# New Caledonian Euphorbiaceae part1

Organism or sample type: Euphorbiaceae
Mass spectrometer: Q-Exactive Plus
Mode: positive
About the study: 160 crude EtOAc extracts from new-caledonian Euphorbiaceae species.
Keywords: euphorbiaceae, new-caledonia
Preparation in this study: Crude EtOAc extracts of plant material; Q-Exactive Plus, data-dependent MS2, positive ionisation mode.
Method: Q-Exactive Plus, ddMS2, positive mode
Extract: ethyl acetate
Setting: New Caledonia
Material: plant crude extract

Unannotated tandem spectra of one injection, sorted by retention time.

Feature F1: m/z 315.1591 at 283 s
{"mz": [55.0548,60.0448,69.0702,81.0701,83.0859,93.0700,95.0857,109.1011,165.0542,175.0387,193.0493,194.0528,203.0699,217.0494,231.0651,245.0800,259.0964,297.1480], "intensity": [35,125,114,45,40,111,130,160,104,87,999,84,77,50,347,43,75,34]}

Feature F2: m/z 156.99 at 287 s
{"mz": [72.9376,74.9380,78.9975,92.9484,97.0079,106.9921,110.0715,113.9638,115.9641,125.0025,126.9554,133.9745], "intensity": [26,292,61,109,163,349,29,29,999,538,21,248]}

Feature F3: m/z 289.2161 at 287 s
{"mz": [64.0842,93.0702,95.0859,107.0856,109.1012,119.0854,121.1012,123.1168,133.1009,135.1168,147.1167,149.1328,159.1170,161.1320,173.1325,187.1477,243.2103,289.2145], "intensity": [315,147,403,182,432,182,362,144,212,328,434,247,156,204,330,307,999,251]}

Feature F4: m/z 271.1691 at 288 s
{"mz": [93.0702,95.0860,105.0699,107.0859,109.0650,113.9638,119.0857,135.0803,143.0855,149.0964,157.1010,169.1011,171.1169,195.1167,211.1482,213.1275,215.0698,229.1588], "intensity": [317,369,297,452,738,483,288,661,517,388,282,369,875,999,499,933,478,315]}

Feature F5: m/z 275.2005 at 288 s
{"mz": [67.0547,81.0703,95.0858,105.0700,107.0857,111.0806,119.0857,121.1017,133.1012,145.1009,147.1165,159.1165,161.1323,173.1319,187.1119,229.1944,257.1894,275.2001], "intensity": [158,212,256,304,199,165,489,194,644,198,390,192,213,215,224,283,478,999]}

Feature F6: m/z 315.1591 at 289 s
{"mz": [60.0450,64.9557,64.9593,67.0548,69.0705,81.0703,95.0859,109.1013,121.1012,165.0547,175.0390,189.0539,193.0494,194.0523,203.0706,217.0481,231.0653,297.1480], "intensity": [208,47,109,45,106,106,108,173,92,153,95,45,999,90,86,47,225,46]}

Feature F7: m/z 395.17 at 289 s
{"mz": [96.0808,98.0967,99.1000,182.1539,311.1168,312.1197,395.1753], "intensity": [30,999,35,184,535,72,29]}

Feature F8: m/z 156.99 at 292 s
{"mz": [74.9381,78.9975,92.9485,97.0080,106.9922,110.0715,113.9640,115.9643,125.0026,133.9746], "intensity": [295,54,92,147,335,28,23,999,519,226]}

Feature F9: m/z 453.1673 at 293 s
{"mz": [63.9132,111.9254,114.0914,189.1634,453.1681], "intensity": [999,57,67,79,127]}

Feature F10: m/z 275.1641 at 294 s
{"mz": [64.0173,69.0704,70.0737,81.0702,151.0388,152.0423,163.0387,165.0547,177.0545,181.0492,201.0908,207.1015,219.1012,220.1049,241.1582,242.1608], "intensity": [28,999,40,24,311,23,128,28,95,160,112,85,248,26,99,31]}

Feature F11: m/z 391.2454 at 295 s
{"mz": [57.0706,71.0861,149.0233,150.0265,391.2459], "intensity": [103,138,999,52,145]}

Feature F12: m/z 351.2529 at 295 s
{"mz": [67.0548,79.0547,81.0703,91.0546,93.0703,95.0859,105.0701,107.0858,119.0856,121.1013,133.1012,135.1168,145.1011,147.1167,149.1324,159.1168,161.1323,259.2054], "intensity": [331,370,481,258,812,403,414,506,639,500,785,573,332,754,341,301,478,999]}

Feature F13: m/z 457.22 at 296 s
{"mz": [416.1883,417.1903,433.2037,434.1996,435.2026,452.2109,457.2169], "intensity": [135,31,37,999,192,24,21]}

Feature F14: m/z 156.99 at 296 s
{"mz": [72.9378,74.9381,78.9975,92.9484,97.0079,106.9922,110.0715,115.9642,125.0026,133.9746], "intensity": [22,301,58,106,143,295,25,999,485,243]}

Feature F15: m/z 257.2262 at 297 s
{"mz": [81.0703,95.0858,105.0701,107.0858,109.1013,119.0856,121.1014,123.1168,133.1012,135.1167,147.1167,149.1323,161.1323,163.1481,175.1480,187.1478,201.1635,257.2261], "intensity": [194,320,122,146,302,97,126,91,93,275,202,242,279,93,415,110,402,999]}

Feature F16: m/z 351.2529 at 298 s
{"mz": [67.0548,79.0547,81.0703,91.0546,93.0702,95.0858,105.0700,107.0857,119.0856,121.1013,133.1011,135.1167,145.1011,147.1167,149.1325,159.1166,161.1322,259.2054], "intensity": [356,330,546,326,765,388,454,564,640,515,735,575,327,871,374,320,599,999]}

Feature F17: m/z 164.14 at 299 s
{"mz": [64.0701,71.9298,72.9376,90.9481,93.0701,100.0245,107.0856,113.9639,123.9547,131.9742,140.9721,164.1432], "intensity": [54,15,185,86,15,25,15,703,14,214,16,999]}

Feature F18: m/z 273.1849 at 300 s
{"mz": [55.0550,83.0859,121.0649,147.0802,159.0806,161.0960,173.0962,175.1113,185.0959,187.1116,188.1149,189.0913,189.1269,199.1116,201.1276,213.1269,215.1424,255.1740], "intensity": [151,211,164,397,139,385,219,142,546,999,112,98,125,225,120,103,138,266]}

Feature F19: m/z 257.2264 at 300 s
{"mz": [81.0703,93.0703,95.0858,105.0701,107.0857,109.1013,119.0856,121.1012,133.1011,135.1168,147.1166,149.1324,161.1323,163.1480,175.1479,187.1481,201.1635,257.2260], "intensity": [222,106,399,141,126,310,117,143,110,280,217,225,291,114,421,113,427,999]}

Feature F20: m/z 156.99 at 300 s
{"mz": [74.9380,78.9974,92.9484,97.0079,106.9921,110.0716,115.9641,125.0025,133.9745], "intensity": [290,47,102,125,281,25,999,408,236]}

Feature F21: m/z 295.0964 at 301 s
{"mz": [69.0701,95.0858,185.0588,211.1117,213.0339,213.0542,214.0579,218.8684,239.1062,267.1011,268.1038,295.0959], "intensity": [5,6,14,16,8,219,24,16,37,139,16,999]}

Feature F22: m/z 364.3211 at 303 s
{"mz": [86.0603,88.0761,91.0545,92.0578,102.0916,118.0864,212.2370,242.2476,254.2475,256.2631,257.2665,272.2581,273.2614,364.3205], "intensity": [31,84,999,51,44,59,23,110,32,509,65,315,43,269]}

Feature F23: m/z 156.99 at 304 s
{"mz": [74.9380,78.9975,92.9484,97.0078,106.9921,110.0713,115.9642,125.0025,133.9745], "intensity": [299,40,105,119,269,20,999,415,235]}

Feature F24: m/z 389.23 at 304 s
{"mz": [55.7474,64.2193,96.7591,96.7740,237.4484,389.2291], "intensity": [41,447,46,110,49,999]}

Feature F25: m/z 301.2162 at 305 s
{"mz": [55.0549,69.0704,81.0704,88.0761,95.0858,106.0865,107.0856,109.1015,123.1170,133.1014,135.1167,147.0804,147.1167,151.0389,240.2313,255.2100,284.2947,301.2156], "intensity": [178,181,187,171,999,200,220,257,183,228,259,212,180,182,191,501,255,690]}

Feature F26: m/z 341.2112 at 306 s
{"mz": [69.0704,107.0860,109.1013,121.1014,165.0546,177.0547,181.0496,201.0907,203.0704,203.1065,219.1013,220.1049,229.0864,267.1378,285.1482,303.1587,323.2002,341.2109], "intensity": [82,52,97,70,127,64,85,265,47,85,999,92,77,99,196,45,84,928]}

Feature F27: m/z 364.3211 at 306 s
{"mz": [88.0760,91.0546,92.0579,102.0915,118.0863,242.2475,254.2471,256.2630,257.2666,272.2583,273.2619,364.3207], "intensity": [75,999,32,58,53,132,25,481,22,335,27,259]}

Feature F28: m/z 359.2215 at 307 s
{"mz": [69.0704,81.0703,95.0859,109.1013,156.0367,165.0544,181.0492,201.0913,203.0706,217.0859,219.1013,220.1048,235.0964,267.1382,285.1481,303.1587,341.2109,342.2139], "intensity": [227,67,87,81,67,231,79,84,80,85,999,79,72,86,360,90,549,93]}

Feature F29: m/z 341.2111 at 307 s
{"mz": [69.0704,109.1013,121.1011,165.0544,177.0543,181.0492,201.0906,202.0947,203.1061,219.1013,220.1046,229.0857,267.1362,285.1481,286.1507,323.2000,324.2034,341.2106], "intensity": [102,106,73,143,103,81,288,62,82,999,294,78,74,138,69,74,58,802]}

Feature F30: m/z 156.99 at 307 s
{"mz": [72.9375,74.9380,78.9974,92.9484,97.0079,106.9921,110.0715,115.9641,116.9608,116.9717,125.0025,133.9745], "intensity": [23,296,46,115,143,285,24,999,20,20,456,254]}

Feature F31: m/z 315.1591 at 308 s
{"mz": [57.0704,69.0703,71.0858,106.0865,133.0652,133.1009,153.0179,193.0495,195.1009,201.0901,203.0701,213.0903,219.8677,241.0854,259.0967,297.1479,298.1520,315.1574], "intensity": [78,87,44,236,135,43,70,127,95,76,76,99,42,202,217,999,129,201]}

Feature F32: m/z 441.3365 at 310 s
{"mz": [57.0704,81.0703,95.0858,107.0854,109.1014,119.0858,121.1011,123.1167,135.1168,137.1322,147.1169,149.1323,171.1167,173.1326,187.1482,199.1481,203.1795,215.1431], "intensity": [119,770,999,94,541,166,262,433,204,941,95,120,106,104,98,115,93,98]}

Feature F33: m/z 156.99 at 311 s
{"mz": [74.9380,78.9974,92.9484,97.0078,106.9921,110.0715,115.9641,125.0025,133.9745], "intensity": [294,37,100,105,235,24,999,376,232]}

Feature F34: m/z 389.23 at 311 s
{"mz": [90.9133,359.0751,374.0999,389.2263], "intensity": [55,94,120,999]}

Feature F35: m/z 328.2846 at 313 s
{"mz": [60.0450,63.9198,63.9233,74.0605,81.0702,95.0855,268.2620], "intensity": [132,21,110,999,33,34,29]}

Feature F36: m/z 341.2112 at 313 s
{"mz": [69.0704,107.0857,109.1014,121.1011,163.0393,165.0544,177.0548,181.0492,185.0958,191.0704,201.0907,203.0701,219.1012,220.1052,241.1584,267.1378,285.1480,341.2105], "intensity": [91,39,70,63,43,72,67,61,37,35,125,37,999,100,153,47,113,82]}

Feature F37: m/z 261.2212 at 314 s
{"mz": [67.0548,79.0548,81.0703,93.0702,95.0860,107.0858,109.1015,119.0859,121.1013,133.1013,135.1168,145.1012,149.1324,159.1167,161.1322,163.1481,243.2105,261.2207], "intensity": [521,461,598,929,700,900,374,353,999,412,777,290,665,285,285,504,561,751]}

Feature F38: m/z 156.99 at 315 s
{"mz": [74.9380,78.9975,92.9484,97.0079,106.9921,115.9642,125.0025,133.9746], "intensity": [314,36,104,106,245,999,363,227]}

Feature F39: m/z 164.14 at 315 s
{"mz": [55.9349,72.9376,81.0702,82.0141,84.9600,90.9480,95.0857,100.0245,113.9638,114.9650,123.9547,131.9742,147.0436,164.1432], "intensity": [12,138,11,12,13,63,11,39,529,17,20,178,15,999]}

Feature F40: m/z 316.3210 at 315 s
{"mz": [57.0706,70.0657,71.0861,85.1016,88.0760,106.0864,107.0900,298.3107,316.3207], "intensity": [137,87,100,81,288,718,23,36,999]}

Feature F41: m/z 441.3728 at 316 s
{"mz": [69.0704,81.0702,83.0859,95.0857,107.0857,109.1013,119.0859,121.1013,123.1168,133.1009,135.1166,147.1163,149.1323,159.1165,161.1318,187.1481,267.2108,285.2204], "intensity": [999,301,406,652,263,764,242,423,365,333,315,339,204,222,251,190,215,236]}

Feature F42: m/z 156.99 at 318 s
{"mz": [74.9380,78.9974,92.9484,97.0079,106.9922,110.0714,115.9642,125.0026,133.9746], "intensity": [289,32,107,98,211,22,999,332,234]}

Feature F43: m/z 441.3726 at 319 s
{"mz": [69.0704,81.0703,83.0859,95.0858,107.0856,109.1013,119.0856,121.1013,123.1168,133.1012,135.1170,147.1169,149.1324,159.1166,161.1321,187.1485,213.1639,285.2209], "intensity": [999,382,313,650,402,778,303,392,454,314,329,321,298,265,444,237,247,263]}

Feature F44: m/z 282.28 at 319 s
{"mz": [55.0549,56.0501,57.0705,67.0547,69.0704,81.0703,83.0858,93.0703,95.0859,97.1013,107.0859,135.1167,231.8995,236.8782,240.2690,252.2683,264.2684,282.2789], "intensity": [252,287,234,237,534,288,579,269,452,285,235,231,408,294,246,361,278,999]}

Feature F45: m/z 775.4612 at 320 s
{"mz": [257.1927,333.0791,465.2144,627.5527,643.4188,775.4589], "intensity": [10,124,16,11,23,999]}

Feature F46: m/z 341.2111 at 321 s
{"mz": [55.0549,69.0703,81.0704,93.0705,95.0857,107.0858,109.1012,121.1011,123.1168,155.1426,165.0541,199.0750,201.0908,217.0858,218.0887,219.1015,231.1007,341.2085], "intensity": [22,100,79,22,74,27,33,26,27,23,28,180,26,999,98,283,32,22]}

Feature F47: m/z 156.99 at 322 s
{"mz": [74.9381,78.9975,92.9485,97.0080,106.9922,115.9642,125.0026,133.9746], "intensity": [301,38,105,105,219,999,344,242]}

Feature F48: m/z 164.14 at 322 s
{"mz": [72.9377,90.9481,95.0495,95.0858,99.9483,100.0248,107.0856,113.9639,121.1011,131.9742,133.9535,147.0434,164.1432], "intensity": [174,66,15,13,16,25,18,610,17,205,17,22,999]}

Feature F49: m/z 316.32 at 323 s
{"mz": [57.0705,70.0658,71.0860,85.1015,88.0760,95.0859,102.0916,106.0865,193.0494,272.2948,298.3099,299.3139,316.3207], "intensity": [34,31,17,6,101,5,24,104,17,9,99,17,999]}

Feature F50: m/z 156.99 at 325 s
{"mz": [74.9380,78.9974,92.9484,97.0078,106.9921,115.9641,125.0025,133.9745], "intensity": [300,26,92,77,175,999,282,232]}

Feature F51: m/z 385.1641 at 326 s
{"mz": [165.0545,253.0838,265.1221,266.1297,267.1015,282.1238,283.0951,284.1035,297.1115,297.1478,298.1181,298.1515,299.1224,309.1117,310.1190,311.1266,324.1355,325.1429], "intensity": [291,26,110,198,35,74,82,215,999,888,401,102,152,68,97,24,83,225]}

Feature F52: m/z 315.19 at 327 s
{"mz": [64.0927,131.0856,145.0645,147.0803,171.0800,187.1114,188.1147,199.1115,213.1267,227.1425,269.1897], "intensity": [104,32,36,42,31,999,95,111,66,92,58]}

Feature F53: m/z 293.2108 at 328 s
{"mz": [57.0341,67.0547,69.0703,79.0546,81.0702,91.0546,93.0702,95.0859,105.0698,107.0858,109.1014,119.0856,121.1010,131.0852,133.1013,135.1170,145.1010,219.1740], "intensity": [172,134,113,134,181,123,197,178,139,203,131,188,106,94,118,107,109,999]}

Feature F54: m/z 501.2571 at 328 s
{"mz": [223.0682,372.7401,501.2561], "intensity": [271,33,999]}

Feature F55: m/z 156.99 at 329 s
{"mz": [74.9380,78.9974,92.9483,97.0078,106.9921,115.9641,125.0024,133.9745], "intensity": [301,30,112,80,174,999,283,238]}

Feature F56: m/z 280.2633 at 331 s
{"mz": [55.0549,57.0704,67.0548,69.0705,81.0703,83.0858,93.0700,95.0857,97.1014,107.0856,109.1012,119.0855,121.1011,133.1011,135.1169,147.1165,175.1483,245.2266], "intensity": [313,285,430,576,977,526,233,999,319,284,687,368,475,398,304,225,406,275]}

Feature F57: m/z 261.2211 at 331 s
{"mz": [81.0702,93.0703,95.0859,105.0701,107.0858,109.1015,119.0857,121.1012,133.1012,135.1168,147.1167,149.1322,159.1167,173.1325,175.1481,187.1472,203.1794,243.2104], "intensity": [436,520,873,365,739,513,425,999,400,829,530,368,475,522,784,474,740,710]}

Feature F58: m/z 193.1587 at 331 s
{"mz": [69.0705,71.0496,81.0704,85.0652,93.0702,95.0494,95.0858,107.0857,109.0650,109.1013,119.0856,123.1169,133.1012,135.1167,137.0959,149.1326,175.1480,193.1585], "intensity": [297,241,279,211,390,277,278,505,999,276,379,336,341,900,266,167,727,928]}

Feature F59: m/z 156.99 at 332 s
{"mz": [74.9380,78.9975,92.9484,97.0079,106.9922,115.9642,125.0025,133.9745], "intensity": [296,27,110,72,155,999,240,241]}

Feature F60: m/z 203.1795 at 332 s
{"mz": [67.0546,69.0703,81.0703,84.9600,93.0704,95.0858,105.0701,107.0857,109.1013,116.9519,119.0855,121.1011,123.1170,133.1010,147.1166,161.1324,175.1479,203.1792], "intensity": [79,73,222,228,98,622,268,290,454,65,396,194,124,386,666,277,118,999]}

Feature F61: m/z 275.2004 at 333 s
{"mz": [67.0548,79.0547,81.0703,91.0545,93.0702,95.0858,105.0701,107.0857,109.1014,119.0856,121.1012,131.0853,133.1011,145.1011,147.1165,149.0959,159.1165,275.2003], "intensity": [518,419,427,414,400,292,568,555,356,672,272,237,777,268,537,999,234,808]}

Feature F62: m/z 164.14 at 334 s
{"mz": [72.9376,84.9601,90.9480,99.9481,100.0245,107.0857,113.9637,114.9653,123.9549,131.9741,133.9532,135.1041,140.9726,164.1431], "intensity": [167,15,72,15,24,19,615,15,13,191,13,14,13,999]}

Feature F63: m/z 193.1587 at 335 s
{"mz": [69.0704,71.0497,81.0704,85.0651,93.0702,95.0495,95.0858,97.1014,107.0858,109.0650,109.1014,119.0856,123.1168,133.1012,135.1167,137.0958,175.1481,193.1584], "intensity": [240,203,175,182,237,231,259,130,359,999,185,300,289,265,609,183,581,684]}

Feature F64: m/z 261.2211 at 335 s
{"mz": [67.0547,79.0548,81.0703,93.0701,95.0858,107.0857,109.1014,119.0854,121.1012,133.1008,135.1166,147.1165,149.1322,159.1163,161.1321,163.1479,243.2100,261.2204], "intensity": [445,472,828,951,789,863,439,405,999,365,943,426,741,359,456,477,660,722]}

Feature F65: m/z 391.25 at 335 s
{"mz": [57.0705,71.0860,149.0231,150.0270,391.2452], "intensity": [129,126,999,57,449]}

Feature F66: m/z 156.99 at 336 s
{"mz": [74.9380,78.9975,92.9484,97.0079,106.9921,115.9642,125.0025,133.9745], "intensity": [296,25,94,66,153,999,229,231]}

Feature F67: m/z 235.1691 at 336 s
{"mz": [57.0705,119.0858,123.0441,179.1064,180.1097,235.1689], "intensity": [352,12,18,433,41,999]}

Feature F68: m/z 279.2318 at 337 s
{"mz": [57.0705,67.0548,69.0704,81.0704,93.0701,95.0858,107.0858,109.1013,111.1170,112.1204,121.1012,123.1169,131.0489,133.1007,135.1166,147.0440,149.0232,159.0803], "intensity": [89,117,438,228,103,233,170,187,999,63,107,56,98,81,58,67,279,60]}

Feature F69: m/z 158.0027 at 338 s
{"mz": [55.9351,74.9380,76.9334,78.9975,92.9484,94.9438,97.0079,102.0917,106.9922,115.9642,117.9596,125.0025,128.9507,133.9745,135.9453,135.9699,146.9611,153.9559], "intensity": [204,382,253,84,127,87,222,49,486,999,836,754,225,223,108,199,99,47]}

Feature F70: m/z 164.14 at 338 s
{"mz": [72.9376,81.0704,90.9480,100.0247,107.0855,113.9638,114.9657,123.9549,131.9741,135.1041,140.9725,154.9903,164.1431], "intensity": [140,12,66,22,18,565,13,14,159,13,14,12,999]}

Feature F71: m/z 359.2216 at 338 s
{"mz": [57.0705,63.9242,63.9278,67.0547,69.0703,81.0703,95.0858,98.0966,109.1012,137.1323,163.0386,173.0957,175.0388,217.0857,218.0889,223.0958,235.0964,359.2213], "intensity": [152,67,428,105,103,733,999,37,126,782,45,178,98,570,45,189,469,242]}

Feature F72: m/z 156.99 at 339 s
{"mz": [74.9380,92.9484,97.0078,106.9921,115.9641,125.0025,133.9745], "intensity": [308,104,65,133,999,206,227]}

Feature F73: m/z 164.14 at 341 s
{"mz": [72.9376,81.0705,90.9480,93.0702,95.0859,99.9483,100.0247,107.0857,113.9638,119.0857,121.1014,131.9742,133.9534,135.1045,140.9721,147.0438,154.9902,164.1431], "intensity": [121,13,52,10,13,10,24,16,491,11,12,153,11,18,10,13,11,999]}

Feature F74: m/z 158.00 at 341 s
{"mz": [55.9351,74.9380,76.9334,78.9974,92.9484,94.9438,97.0078,102.0916,106.9921,115.9641,117.9595,125.0025,128.9507,133.9745,135.9453,135.9699,146.9610,153.9558], "intensity": [206,368,255,77,120,85,230,46,498,999,848,717,216,241,116,187,93,52]}
